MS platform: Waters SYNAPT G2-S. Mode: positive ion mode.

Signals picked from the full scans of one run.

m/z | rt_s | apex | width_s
191.071 | 333 | 6.2e2 | 3
1131.292 | 333 | 6.2e2 | 15
336.091 | 333 | 5.0e2 | 19
1057.279 | 333 | 4.7e2 | 3
984.264 | 334 | 3.8e2 | 5
487.495 | 334 | 3.9e2 | 3
1098.306 | 334 | 3.9e2 | 7
909.242 | 335 | 8.3e2 | 5
191.069 | 336 | 7.9e2 | 15
119.014 | 336 | 3.9e2 | 10
1171.303 | 336 | 4.5e2 | 5
907.228 | 336 | 6.7e2 | 5
1056.266 | 338 | 8.9e2 | 5
710.190 | 339 | 3.8e2 | 15
250.074 | 339 | 4.5e2 | 2
242.278 | 339 | 3.6e2 | 2
411.101 | 339 | 4.2e2 | 8
182.186 | 340 | 7.5e2 | 41
876.244 | 340 | 6.5e2 | 5
1172.310 | 340 | 4.4e2 | 2
1024.280 | 340 | 8.3e2 | 27
1131.277 | 340 | 4.8e2 | 2
107.014 | 340 | 3.8e2 | 5
1023.289 | 340 | 6.8e2 | 3
1170.317 | 340 | 6.5e2 | 6
1096.309 | 340 | 4.0e2 | 1
949.253 | 341 | 6.4e2 | 3
1098.295 | 342 | 6.9e2 | 11
836.218 | 342 | 4.6e2 | 10
550.616 | 342 | 4.1e2 | 8
1058.271 | 343 | 4.2e2 | 5
284.325 | 343 | 7.9e2 | 14
263.100 | 343 | 6.3e2 | 4
910.243 | 343 | 4.7e2 | 4
835.204 | 343 | 3.7e2 | 4
515.530 | 343 | 4.5e2 | 2
613.164 | 343 | 3.6e2 | 5
1130.288 | 343 | 7.5e2 | 9
612.160 | 343 | 3.7e2 | 4
261.055 | 343 | 7.3e2 | 17
113.003 | 343 | 4.9e2 | 1
240.264 | 344 | 6.2e2 | 3
129.035 | 344 | 4.9e2 | 3
103.019 | 344 | 4.5e2 | 3
455.110 | 344 | 4.2e2 | 3
800.231 | 344 | 6.5e2 | 4
141.034 | 344 | 6.2e2 | 18
1022.264 | 344 | 4.5e2 | 2
876.236 | 344 | 3.6e2 | 3
1055.264 | 346 | 7.1e2 | 4
265.044 | 346 | 5.5e2 | 9
951.260 | 346 | 3.9e2 | 4
349.105 | 346 | 3.8e2 | 7
515.526 | 346 | 6.9e2 | 15
1057.261 | 346 | 4.0e2 | 6
1025.274 | 346 | 3.9e2 | 4
984.251 | 346 | 4.9e2 | 21
910.233 | 346 | 5.3e2 | 5
1172.314 | 346 | 4.4e2 | 2
1131.288 | 346 | 3.6e2 | 2
1129.287 | 347 | 8.3e2 | 7
1170.322 | 347 | 5.4e2 | 2
983.264 | 347 | 4.6e2 | 3
361.085 | 347 | 4.9e2 | 4
835.222 | 347 | 8.6e2 | 7
459.468 | 347 | 4.7e2 | 8
982.240 | 347 | 4.6e2 | 1
214.248 | 347 | 6.3e2 | 14
1025.285 | 347 | 3.8e2 | 2
1097.307 | 348 | 6.1e2 | 3
687.192 | 348 | 5.5e2 | 2
237.059 | 348 | 4.1e2 | 2
1171.325 | 348 | 3.9e2 | 2
948.275 | 348 | 7.9e2 | 2
115.019 | 348 | 6.4e2 | 3
160.050 | 348 | 4.1e2 | 1
297.140 | 348 | 4.2e2 | 2
799.229 | 349 | 8.7e2 | 8
1128.301 | 349 | 4.0e2 | 1
762.201 | 349 | 6.1e2 | 7
751.214 | 349 | 3.7e2 | 4
1130.278 | 349 | 4.8e2 | 4
119.014 | 350 | 5.4e2 | 8
71.048 | 350 | 4.0e2 | 2
129.035 | 350 | 3.9e2 | 5
951.263 | 350 | 4.2e2 | 17
1057.270 | 351 | 6.8e2 | 10
909.248 | 351 | 4.7e2 | 5
612.177 | 353 | 3.9e2 | 4
688.180 | 353 | 4.1e2 | 5
835.215 | 353 | 7.8e2 | 3
1023.290 | 353 | 5.3e2 | 4
1170.313 | 353 | 5.0e2 | 2
910.238 | 353 | 4.3e2 | 10
751.215 | 354 | 3.7e2 | 1
336.092 | 354 | 5.6e2 | 3
250.073 | 354 | 4.5e2 | 2
297.140 | 354 | 3.9e2 | 3
1131.286 | 354 | 6.5e2 | 3
1097.310 | 354 | 4.6e2 | 4
1098.299 | 354 | 5.0e2 | 6
263.099 | 356 | 5.8e2 | 5
909.221 | 356 | 3.7e2 | 4
550.615 | 356 | 3.7e2 | 4
536.157 | 356 | 6.4e2 | 2
876.250 | 356 | 6.6e2 | 3
593.322 | 356 | 5.7e2 | 2
242.279 | 356 | 4.2e2 | 5
799.233 | 356 | 6.7e2 | 1
1129.291 | 356 | 6.5e2 | 5
1099.296 | 356 | 4.6e2 | 2
1171.320 | 356 | 6.2e2 | 1
688.189 | 356 | 4.3e2 | 2
1128.298 | 356 | 4.1e2 | 2
983.259 | 357 | 4.8e2 | 2
537.148 | 357 | 4.0e2 | 3
800.229 | 357 | 6.8e2 | 9
983.253 | 357 | 6.6e2 | 9
1097.286 | 357 | 5.5e2 | 3
1024.289 | 357 | 4.1e2 | 3
910.230 | 357 | 4.0e2 | 3
103.019 | 358 | 4.5e2 | 3
1057.273 | 359 | 6.1e2 | 15
258.274 | 359 | 3.6e2 | 3
237.055 | 359 | 5.2e2 | 5
1096.299 | 359 | 7.8e2 | 11
1170.317 | 359 | 5.3e2 | 4
1056.262 | 359 | 7.9e2 | 1
411.100 | 360 | 5.3e2 | 2
536.152 | 360 | 8.3e2 | 18
579.309 | 360 | 6.2e2 | 5
487.496 | 360 | 4.4e2 | 10
950.275 | 360 | 3.9e2 | 2
1169.316 | 360 | 5.0e2 | 5
906.248 | 361 | 8.6e2 | 1
240.264 | 361 | 6.2e2 | 1
129.035 | 361 | 3.9e2 | 1
346.172 | 361 | 8.8e2 | 15
981.244 | 361 | 6.8e2 | 2
141.034 | 361 | 5.4e2 | 3
836.224 | 361 | 4.7e2 | 2
1058.276 | 361 | 3.7e2 | 7
1024.264 | 361 | 3.7e2 | 2
341.084 | 363 | 3.7e2 | 9
284.325 | 363 | 6.7e2 | 14
1058.265 | 363 | 3.8e2 | 4
579.301 | 363 | 3.8e2 | 7
1171.327 | 365 | 3.6e2 | 3
537.154 | 366 | 3.7e2 | 7
1095.296 | 367 | 7.3e2 | 8
799.229 | 367 | 6.5e2 | 5
486.494 | 367 | 6.5e2 | 7
129.035 | 367 | 4.3e2 | 5
163.039 | 367 | 3.7e2 | 3
217.046 | 367 | 3.8e2 | 2
800.232 | 368 | 6.1e2 | 15
578.298 | 369 | 5.7e2 | 7
1169.314 | 369 | 4.6e2 | 6
250.075 | 369 | 5.5e2 | 4
980.263 | 369 | 8.7e2 | 1
336.093 | 369 | 4.5e2 | 4
876.256 | 369 | 3.9e2 | 1
354.162 | 369 | 3.6e2 | 3
612.169 | 369 | 7.9e2 | 1
1130.291 | 369 | 6.5e2 | 2
459.466 | 369 | 6.0e2 | 4
909.244 | 370 | 4.4e2 | 9
237.057 | 370 | 7.3e2 | 3
687.185 | 370 | 6.7e2 | 7
1128.286 | 370 | 5.2e2 | 4
1172.317 | 370 | 5.0e2 | 3
515.530 | 370 | 4.8e2 | 2
237.053 | 370 | 6.1e2 | 14
1098.296 | 370 | 5.6e2 | 1
161.041 | 370 | 4.8e2 | 2
909.234 | 371 | 6.5e2 | 2
551.276 | 371 | 6.6e2 | 4
984.255 | 371 | 4.6e2 | 9
361.087 | 371 | 3.6e2 | 5
876.251 | 371 | 4.8e2 | 2
1025.277 | 371 | 3.8e2 | 3
1130.281 | 371 | 4.1e2 | 2
874.257 | 372 | 4.8e2 | 2
836.211 | 372 | 4.3e2 | 2
551.282 | 372 | 4.2e2 | 5
1095.299 | 372 | 6.3e2 | 12
874.237 | 372 | 6.0e2 | 2
1097.307 | 372 | 5.1e2 | 3
982.260 | 373 | 8.4e2 | 4
1055.280 | 373 | 6.0e2 | 2
799.229 | 373 | 7.2e2 | 8
284.325 | 373 | 6.8e2 | 21
237.019 | 373 | 5.1e2 | 14
349.107 | 373 | 4.0e2 | 6
1023.279 | 373 | 8.3e2 | 8
983.253 | 373 | 7.5e2 | 6
1130.290 | 374 | 4.8e2 | 8
1023.292 | 374 | 5.2e2 | 4
1056.274 | 374 | 8.5e2 | 10
983.267 | 374 | 3.9e2 | 2
